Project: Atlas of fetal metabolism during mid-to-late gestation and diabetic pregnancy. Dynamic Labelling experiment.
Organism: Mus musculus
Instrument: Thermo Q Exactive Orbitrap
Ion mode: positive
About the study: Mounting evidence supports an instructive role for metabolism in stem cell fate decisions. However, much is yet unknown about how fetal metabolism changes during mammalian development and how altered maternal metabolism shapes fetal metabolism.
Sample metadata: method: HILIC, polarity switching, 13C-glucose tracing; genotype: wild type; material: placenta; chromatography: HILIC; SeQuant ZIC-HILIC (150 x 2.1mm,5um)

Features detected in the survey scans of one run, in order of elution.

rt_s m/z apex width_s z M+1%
226 137.0587 1.3e4 19 - -
226 401.2462 9.8e3 100 - -
226 110.0603 9.4e3 97 - -
226 159.0762 8.4e3 32 - -
226 262.1432 7.9e3 84 - -
226 538.0102 5.1e3 39 - -
229 88.0761 7.6e4 32 - -
229 146.0809 5.3e4 55 - -
229 120.0657 4.5e4 45 - -
229 160.1245 3.9e4 36 - -
229 258.1693 2.9e4 19 - -
229 186.0757 1.7e4 81 - -
229 115.1230 1.7e4 52 - -
229 190.0140 1.6e4 26 - -
229 310.1276 1.4e4 32 - -
229 325.1530 1.4e4 19 - -
229 156.0652 1.3e4 55 - -
229 121.0774 1.2e4 19 - -
229 423.0828 1.0e4 23 - -
229 195.1126 8.4e3 35 - -
229 172.1692 5.6e3 29 - -
232 138.0547 9.5e4 29 - -
232 146.1173 7.0e4 39 - -
232 212.1048 4.0e4 32 - -
232 230.1381 3.7e4 49 - -
232 180.0322 3.3e4 26 - -
232 181.0525 3.0e4 26 - -
232 115.0633 2.9e4 26 - -
232 200.0912 1.8e4 51 - -
232 631.8012 1.5e4 23 - -
232 163.0419 1.3e4 26 - -
232 173.0919 9.3e3 61 - -
232 371.0225 8.6e3 113 - -
232 212.1274 7.8e3 65 - -
232 314.1783 7.5e3 35 - -
236 328.1381 6.8e4 58 - -
236 158.1280 2.7e4 33 - -
236 212.0746 1.6e4 42 - -
236 350.1197 1.4e4 64 - -
236 149.0807 1.2e4 20 - -
236 165.0754 1.1e4 48 - -
236 143.0813 9.0e3 16 - -
239 120.0844 5.0e4 16 - -
239 166.0784 4.4e4 23 - -
239 237.0863 4.3e4 16 1 21
239 158.1261 4.1e4 23 - -
239 246.1441 3.7e4 58 - -
239 255.1333 2.3e4 36 - -
239 159.0649 2.0e4 48 - -
239 148.0602 1.8e4 42 - -
239 227.1020 1.4e4 84 - -
239 678.2882 1.3e4 26 - -
239 248.0634 1.2e4 23 - -
239 177.0543 1.2e4 88 - -
239 267.1331 9.1e3 29 - -
239 98.9844 8.0e3 26 - -
242 210.0497 6.9e4 23 - -
242 190.0858 6.0e4 23 - -
242 159.1144 5.8e4 36 - -
242 107.0493 4.1e4 26 - -
242 300.1739 3.3e4 36 - -
242 121.0780 3.1e4 20 - -
242 167.0831 2.9e4 20 - -
242 208.1174 2.6e4 26 - -
242 315.2270 1.9e4 26 - -
242 282.1635 1.7e4 23 - -
242 548.2948 1.7e4 23 - -
242 288.1545 1.6e4 13 - -
242 113.0346 1.6e4 23 - -
242 210.1120 1.5e4 29 - -
242 334.1581 1.4e4 48 - -
242 150.0265 1.4e4 129 - -
242 208.0633 1.3e4 29 - -
242 121.0647 1.2e4 26 - -
242 113.1184 1.2e4 77 - -
242 404.2169 1.0e4 23 - -
242 232.1286 1.0e4 13 - -
242 102.0466 1.0e4 19 - -
242 417.1965 9.9e3 23 - -
242 119.0727 9.4e3 16 - -
242 257.0861 8.8e3 16 - -
242 105.0700 8.7e3 32 - -
246 276.1434 8.7e4 26 1 20
246 229.1540 8.3e4 42 - -
246 298.1137 5.8e4 30 - -
246 120.0762 5.2e4 23 - -
246 212.0863 4.6e4 33 - -
246 158.0813 4.6e4 39 - -
246 120.0866 2.1e4 19 - -
246 84.0803 2.1e4 13 - -
246 187.1074 2.0e4 49 - -
246 189.0728 1.8e4 23 - -
246 384.2198 1.5e4 113 - -
246 215.1021 1.4e4 48 - -
246 115.0503 1.1e4 20 - -
246 334.1120 9.5e3 39 - -
249 289.1749 4.6e4 45 - -
249 362.0847 3.2e4 52 - -
249 369.0221 1.6e4 129 - -
249 158.0949 1.2e4 26 - -
